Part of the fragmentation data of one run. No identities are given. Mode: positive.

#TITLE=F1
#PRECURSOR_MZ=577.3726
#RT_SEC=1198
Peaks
(409.3845 3)
(449.3768 4)
(450.3790 3)
(509.3990 100)
(510.4057 30)
(511.4086 6)

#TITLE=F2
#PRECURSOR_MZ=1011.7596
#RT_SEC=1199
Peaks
(226.9529 5)
(265.9654 3)
(310.9001 2)
(321.0965 2)
(384.7142 2)
(509.3993 3)
(510.3918 3)
(519.4479 3)
(523.3514 3)
(524.3712 2)
(524.9209 2)
(525.3719 100)
(526.3769 37)
(527.2887 2)
(527.3735 18)
(528.3719 8)
(529.4565 3)

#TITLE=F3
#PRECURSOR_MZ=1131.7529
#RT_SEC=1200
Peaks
(158.9628 16)
(159.9735 3)
(160.9669 3)
(212.1611 4)
(226.9534 11)
(362.9187 7)
(430.9177 6)
(458.5079 3)
(469.3279 5)
(471.3091 3)
(509.2017 3)
(509.3987 100)
(510.4011 37)
(511.4040 8)
(529.4160 3)
(578.4066 3)
(584.5306 3)
(639.4997 7)
(640.4694 9)
(640.5111 9)
(640.9100 5)
(641.4961 4)
(643.5274 5)
(645.0450 4)
(645.3752 55)
(646.3792 29)
(647.3727 14)
(647.5566 4)
(650.8815 5)
(663.4518 4)
(664.4614 4)
(685.4294 9)
(701.4001 3)
(702.4125 4)
(736.3512 3)
(770.5601 3)

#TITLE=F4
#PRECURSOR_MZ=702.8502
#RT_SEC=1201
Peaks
(129.9825 8)
(148.9762 13)
(158.9321 9)
(158.9633 21)
(180.9248 11)
(214.0817 12)
(216.9245 17)
(217.0965 10)
(218.9118 11)
(219.1541 9)
(226.9506 43)
(242.9189 10)
(245.2261 8)
(265.8875 9)
(271.3251 10)
(295.9465 11)
(362.9258 29)
(362.9678 8)
(363.9306 9)
(395.2060 10)
(408.0815 8)
(430.9135 100)
(431.9041 9)
(431.9372 10)
(432.9222 18)
(498.9020 23)
(509.3954 11)
(520.3527 8)
(566.8736 12)
(567.5411 9)
(601.4713 9)
(639.4812 18)
(685.4531 9)
(699.7842 9)
(700.4825 12)
(701.2291 9)

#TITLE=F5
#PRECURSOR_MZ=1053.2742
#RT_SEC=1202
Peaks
(66.9976 6)
(158.9656 8)
(226.9511 100)
(227.0228 6)
(227.9543 13)
(228.9552 5)
(261.1252 5)
(294.9341 9)
(362.9209 24)
(363.8898 5)
(363.9164 6)
(369.2055 8)
(391.1765 5)
(395.7878 6)
(427.2221 6)
(430.9119 29)
(431.9168 6)
(487.2933 5)
(489.2020 5)
(498.8919 7)
(509.3976 34)
(511.4290 5)
(563.4235 7)
(564.5059 5)
(566.8874 62)
(567.3544 10)
(567.8865 6)
(568.3575 6)
(571.5005 5)
(639.5259 5)
(702.8641 8)
(713.3862 5)
(748.5275 5)
(770.8266 5)
(922.7415 5)
(1049.8838 5)

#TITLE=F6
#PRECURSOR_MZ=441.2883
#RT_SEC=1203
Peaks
(99.0628 46)
(149.1416 65)
(188.0945 56)
(269.2313 59)
(297.9739 55)
(355.1614 56)
(370.1550 54)
(371.1552 37)
(379.3635 74)
(408.2670 77)
(408.7618 58)
(421.3644 47)
(438.2404 100)
(438.3978 50)
(438.7825 76)
(439.0693 62)
(439.2191 51)
(439.3029 46)
(439.3655 38)
(439.4132 50)

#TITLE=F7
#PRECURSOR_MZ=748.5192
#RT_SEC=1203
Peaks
(101.1277 33)
(127.0405 38)
(189.0484 30)
(197.9751 48)
(202.0471 37)
(203.0555 30)
(242.9316 33)
(259.0199 32)
(261.1770 29)
(263.1201 28)
(264.0961 30)
(265.1062 31)
(265.9665 100)
(266.0306 30)
(267.1583 28)
(269.9666 35)
(274.1819 28)
(277.0997 28)
(294.9308 29)
(318.2371 30)
(344.9841 31)
(368.7472 28)
(399.2010 30)
(472.8986 38)
(484.3721 40)
(496.3063 31)
(496.3455 34)
(497.3450 33)
(509.3953 33)
(567.9022 31)
(574.1947 28)
(680.5333 30)
(685.4336 54)
(706.0011 33)
(721.6935 30)
(746.5049 38)

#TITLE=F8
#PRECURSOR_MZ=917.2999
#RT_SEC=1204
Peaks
(158.9621 23)
(171.1210 5)
(171.2046 5)
(200.9594 5)
(217.1055 4)
(226.9509 100)
(228.9634 6)
(236.1364 4)
(253.1531 4)
(255.1712 4)
(259.1692 4)
(261.1301 8)
(264.2028 4)
(284.8900 4)
(294.7463 4)
(294.9392 10)
(295.9366 5)
(361.1844 4)
(362.9288 15)
(421.2130 4)
(427.2673 4)
(429.2065 10)
(430.0535 4)
(430.9148 99)
(431.9184 16)
(432.1611 4)
(432.3101 4)
(432.9261 4)
(456.8283 4)
(498.8997 4)
(509.3951 13)
(573.3318 4)
(642.9815 4)
(707.4244 4)
(828.8235 4)
(901.5536 4)

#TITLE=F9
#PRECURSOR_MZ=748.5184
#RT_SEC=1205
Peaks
(46.0242 47)
(186.8600 51)
(196.0939 45)
(248.1774 45)
(261.1319 46)
(261.1898 50)
(262.1202 42)
(263.0911 41)
(263.1621 42)
(264.1349 43)
(265.1451 43)
(265.9602 55)
(362.9142 37)
(367.1131 53)
(404.2433 40)
(407.2863 41)
(463.3001 41)
(464.3031 46)
(477.3496 39)
(496.3269 56)
(498.3619 42)
(502.4937 37)
(510.3893 39)
(524.3127 100)
(554.3430 43)
(587.4846 43)
(610.4869 46)
(685.4381 96)
(686.4651 39)
(696.1252 52)
(710.4874 38)
(730.5189 57)
(745.5096 90)
(745.6179 49)
(745.6559 46)
(746.2539 39)

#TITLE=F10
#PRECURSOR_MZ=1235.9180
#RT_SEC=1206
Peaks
(430.9188 3)
(509.3968 3)
(510.3936 3)
(686.4446 2)
(746.0527 2)
(746.3572 2)
(747.5135 2)
(748.5308 100)
(749.5369 49)
(750.5368 15)
(751.5306 4)
(752.5556 3)

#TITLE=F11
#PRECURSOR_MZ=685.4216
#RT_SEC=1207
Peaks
(129.9852 2)
(133.9725 2)
(158.9586 4)
(175.7870 2)
(195.1053 2)
(197.9730 4)
(198.9836 3)
(199.0706 3)
(199.1222 2)
(200.9496 2)
(201.1964 2)
(202.9931 2)
(265.9656 2)
(281.1698 2)
(285.0646 2)
(294.9377 2)
(301.7306 2)
(362.9265 2)
(437.0780 2)
(487.3070 2)
(507.4090 2)
(509.4089 4)
(510.4048 4)
(549.4801 2)
(567.7030 2)
(611.3085 3)
(613.6088 2)
(615.5034 2)
(616.3975 4)
(641.1760 2)
(645.3708 2)
(665.5027 2)
(682.4868 2)
(683.5424 2)
(683.6312 2)
(685.4317 100)

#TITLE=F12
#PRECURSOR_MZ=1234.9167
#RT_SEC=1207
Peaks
(509.3950 3)
(593.3672 2)
(634.8867 2)
(685.4243 2)
(686.4419 2)
(733.1003 2)
(745.4885 2)
(748.5336 100)
(748.6378 3)
(748.8197 3)
(749.5375 51)
(749.6247 3)
(749.6747 2)
(750.5447 16)
(751.5374 3)
(752.5397 2)
(770.8351 2)

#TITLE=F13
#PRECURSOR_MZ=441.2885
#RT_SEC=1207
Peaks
(129.9849 8)
(135.1199 8)
(149.9277 8)
(189.1606 8)
(203.1803 9)
(205.2017 8)
(228.9855 9)
(245.2170 10)
(258.0150 11)
(291.2338 10)
(306.1512 7)
(335.0276 8)
(340.9002 9)
(355.2289 8)
(356.9941 9)
(365.0643 8)
(371.1555 5)
(385.3062 9)
(419.2096 8)
(438.2368 16)
(439.1443 8)
(439.2415 15)
(439.3578 9)
(441.2941 100)

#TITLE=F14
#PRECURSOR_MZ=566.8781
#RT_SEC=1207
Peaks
(123.1162 8)
(158.9638 7)
(203.1803 6)
(218.1978 6)
(219.2103 6)
(226.9500 28)
(227.9524 6)
(250.9696 6)
(270.9223 6)
(294.9395 14)
(295.9435 6)
(310.2954 6)
(323.9690 6)
(342.3828 6)
(361.2373 8)
(362.9232 17)
(373.0825 8)
(423.2783 6)
(429.1830 7)
(430.9105 17)
(431.8980 6)
(432.9931 7)
(440.7140 8)
(449.3871 8)
(457.8711 7)
(460.3018 9)
(463.7972 6)
(467.3789 6)
(496.8124 7)
(499.0286 6)
(509.0512 6)
(509.3954 100)
(510.4023 46)
(511.5556 7)
(523.3769 9)
(564.5065 7)

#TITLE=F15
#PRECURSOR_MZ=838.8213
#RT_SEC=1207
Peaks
(48.0112 6)
(84.0110 7)
(100.8716 7)
(117.8795 9)
(123.0765 7)
(166.9937 6)
(171.1525 7)
(173.0785 100)
(174.0813 13)
(175.1235 18)
(215.1830 6)
(217.1066 8)
(225.9208 7)
(226.9503 66)
(227.9585 7)
(294.9322 6)
(307.1341 7)
(338.3546 6)
(349.1146 7)
(349.1884 8)
(349.9274 6)
(351.1578 7)
(351.2360 8)
(352.9010 11)
(353.2634 7)
(430.9125 10)
(431.9380 6)
(509.4088 7)
(510.4044 7)
(566.8846 10)
(634.8740 15)
(673.9183 6)
(685.4547 6)
(702.8498 10)
(770.8358 6)
(794.7607 6)

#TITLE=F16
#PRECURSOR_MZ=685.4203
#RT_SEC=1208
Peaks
(117.0983 39)
(147.0629 30)
(158.9595 27)
(195.0996 37)
(195.1357 37)
(197.0713 51)
(197.1147 51)
(197.9748 42)
(199.1267 44)
(200.0738 30)
(200.8798 37)
(202.2191 28)
(207.0966 37)
(265.9779 37)
(275.1080 31)
(320.8696 29)
(356.0799 34)
(400.3300 28)
(499.9035 30)
(509.3973 100)
(510.3972 94)
(511.4146 43)
(531.6816 43)
(583.0886 29)
(616.3869 28)
(643.4542 35)
(657.3264 33)
(664.4736 37)
(678.2020 29)
(682.4412 32)
(682.5786 34)
(683.6317 46)

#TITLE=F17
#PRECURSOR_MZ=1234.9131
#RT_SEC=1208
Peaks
(242.9216 2)
(265.9662 2)
(509.3832 4)
(525.3616 2)
(748.0230 2)
(748.5298 100)
(749.5316 40)
(749.6500 2)
(750.5286 11)
(751.5385 4)

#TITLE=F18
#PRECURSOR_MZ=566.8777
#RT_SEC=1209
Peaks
(119.0794 5)
(154.1236 7)
(158.9652 12)
(163.1371 6)
(163.1574 9)
(193.1999 6)
(205.1962 6)
(217.1020 6)
(218.2001 5)
(226.9505 13)
(230.8681 8)
(252.2285 8)
(259.2595 7)
(267.1607 5)
(278.3427 8)
(282.8771 7)
(296.8335 6)
(326.0852 6)
(327.2975 5)
(362.9250 14)
(386.0830 6)
(409.3765 6)
(449.3598 5)
(471.5045 7)
(498.3694 7)
(509.3933 100)
(509.4720 6)
(509.5349 6)
(510.4010 42)
(511.3930 6)
(526.3119 9)
(549.4973 5)
(555.0915 6)
(564.3442 7)
(564.5286 7)
(565.3571 6)

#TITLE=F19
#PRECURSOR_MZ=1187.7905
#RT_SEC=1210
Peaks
(210.9963 5)
(216.9181 10)
(226.9518 13)
(294.9329 8)
(335.0821 6)
(362.9229 12)
(401.9421 4)
(430.9084 6)
(431.9266 4)
(436.3708 4)
(488.9514 5)
(501.7220 4)
(509.3987 5)
(510.3925 6)
(525.3652 5)
(526.3655 4)
(558.8506 5)
(636.9644 4)
(644.9106 4)
(652.1993 4)
(661.7032 4)
(665.9133 4)
(697.2072 4)
(699.4741 4)
(701.4086 100)
(701.6918 4)
(702.4086 43)
(702.5134 4)
(702.8568 17)
(703.4087 29)
(704.3998 6)
(704.8232 4)
(706.8260 4)
(974.8046 4)
(1042.8219 5)
(1150.0426 5)

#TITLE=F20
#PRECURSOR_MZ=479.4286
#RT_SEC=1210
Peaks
(116.8660 24)
(153.0461 20)
(156.1195 17)
(158.9649 18)
(165.0855 23)
(180.1013 24)
(210.1068 18)
(217.1054 19)
(223.0728 23)
(225.1399 17)
(261.1388 12)
(272.9440 21)
(305.2289 15)
(321.3257 56)
(343.8684 14)
(364.4408 21)
(394.2092 13)
(397.3300 17)
(398.4257 21)
(399.0218 20)
(400.1239 15)
(421.3067 16)
(421.3625 41)
(422.3558 15)
(424.3557 17)
(434.3400 19)
(439.2818 20)
(441.2896 32)
(442.3096 13)
(458.1691 15)
(461.4282 100)
(462.4356 50)
(464.4702 16)
(465.4802 13)
(477.2830 14)
(477.4169 13)

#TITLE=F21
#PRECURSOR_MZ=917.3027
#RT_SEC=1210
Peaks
(133.1008 8)
(149.0224 8)
(158.8068 9)
(158.9648 25)
(164.0259 9)
(176.8732 9)
(226.9498 100)
(228.9582 8)
(237.1190 9)
(260.1614 9)
(261.1279 8)
(275.1284 9)
(294.9384 14)
(321.1521 8)
(334.8672 8)
(359.2049 9)
(362.9224 30)
(372.1756 8)
(427.7491 10)
(429.2068 27)
(430.9143 65)
(431.3420 10)
(431.9174 14)
(432.1897 11)
(437.1819 8)
(442.8683 8)
(457.9476 8)
(491.3441 9)
(509.3935 34)
(509.4438 10)
(510.4000 8)
(566.8685 8)
(567.3661 9)
(748.5063 8)
(772.1097 9)
(915.6097 18)

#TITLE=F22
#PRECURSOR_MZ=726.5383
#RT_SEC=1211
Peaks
(48.9662 5)
(173.0802 11)
(207.2063 5)
(239.1588 15)
(241.0696 7)
(242.9247 6)
(243.9398 12)
(252.2317 13)
(253.2302 7)
(259.2421 6)
(276.2669 34)
(277.2717 11)
(294.2841 11)
(348.2899 6)
(498.4613 7)
(499.4649 6)
(509.3982 17)
(510.4016 8)
(510.4694 13)
(511.4702 5)
(528.4789 22)
(529.4786 14)
(531.5007 5)
(546.4877 54)
(547.4915 19)
(548.4950 11)
(564.5002 8)
(685.4412 78)
(686.4393 31)
(687.4344 7)
(688.4368 6)
(708.5416 100)
(709.5455 36)
(710.5520 15)
(710.6104 8)
(722.4835 5)

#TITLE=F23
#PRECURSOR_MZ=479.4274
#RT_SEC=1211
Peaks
(113.9604 12)
(125.1053 14)
(126.1136 14)
(133.1010 13)
(159.9579 13)
(188.0292 17)
(217.0970 15)
(222.2297 13)
(225.1438 36)
(226.9574 13)
(253.0522 13)
(272.1657 22)
(321.3218 38)
(322.3369 12)
(340.9300 13)
(412.3232 17)
(416.9149 13)
(420.3805 19)
(421.3549 17)
(429.3568 13)
(431.3014 14)
(436.8705 16)
(439.1574 15)
(441.2999 40)
(441.3708 12)
(442.2828 16)
(442.3833 17)
(461.4230 100)
(462.4346 41)
(463.4367 15)
(468.3611 13)
(471.2039 17)
(476.3221 13)
(476.3680 17)
(477.2791 18)
(477.4177 12)

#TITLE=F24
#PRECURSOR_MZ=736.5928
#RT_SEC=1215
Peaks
(94.0642 39)
(153.0882 24)
(191.1826 30)
(236.1446 84)
(237.1563 43)
(243.0281 26)
(246.9471 27)
(265.9531 23)
(271.2538 24)
(277.0869 30)
(285.0920 24)
(288.9202 41)
(300.9122 23)
(327.1045 24)
(365.9591 28)
(376.8601 24)
(394.9183 27)
(410.3817 29)
(423.7746 30)
(424.3730 28)
(424.8939 31)
(456.3739 54)
(474.3784 100)
(475.3843 24)
(476.3793 26)
(478.3773 25)
(491.1863 23)
(497.3413 23)
(498.3839 85)
(511.4079 25)
(570.3532 25)
(649.7023 28)
(702.8274 28)
(733.0460 27)
(734.6047 28)
(734.8964 23)

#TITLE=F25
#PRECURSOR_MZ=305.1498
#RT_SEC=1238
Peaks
(103.9131 32)
(123.1211 43)
(140.0038 32)
(143.8596 34)
(173.8587 37)
(176.8130 44)
(177.0858 32)
(180.8828 31)
(194.8734 33)
(208.8853 45)
(208.9466 33)
(216.7545 43)
(217.8588 33)
(218.8459 40)
(219.8894 35)
(222.8656 41)
(231.8656 43)
(239.9788 43)
(243.0689 42)
(245.8966 81)
(247.8921 35)
(253.8731 31)
(262.8209 37)
(262.8513 48)
(263.9102 68)
(265.8595 31)
(270.8840 33)
(275.1328 32)
(276.8953 40)
(280.8695 100)
(281.8883 33)
(281.9268 63)
(286.9236 64)
(290.8003 35)
(299.8986 32)
(301.0648 31)

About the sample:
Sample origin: Peltigera hymenina (lichen)
MS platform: maXis
Sample: extract: 50:50 acetonitrile/water; method: UHPLC C18, Maxis Q-TOF, positive ESI; material: lichen surface scrape
Data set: Peltigera sp Lichen Average Surface Scrape
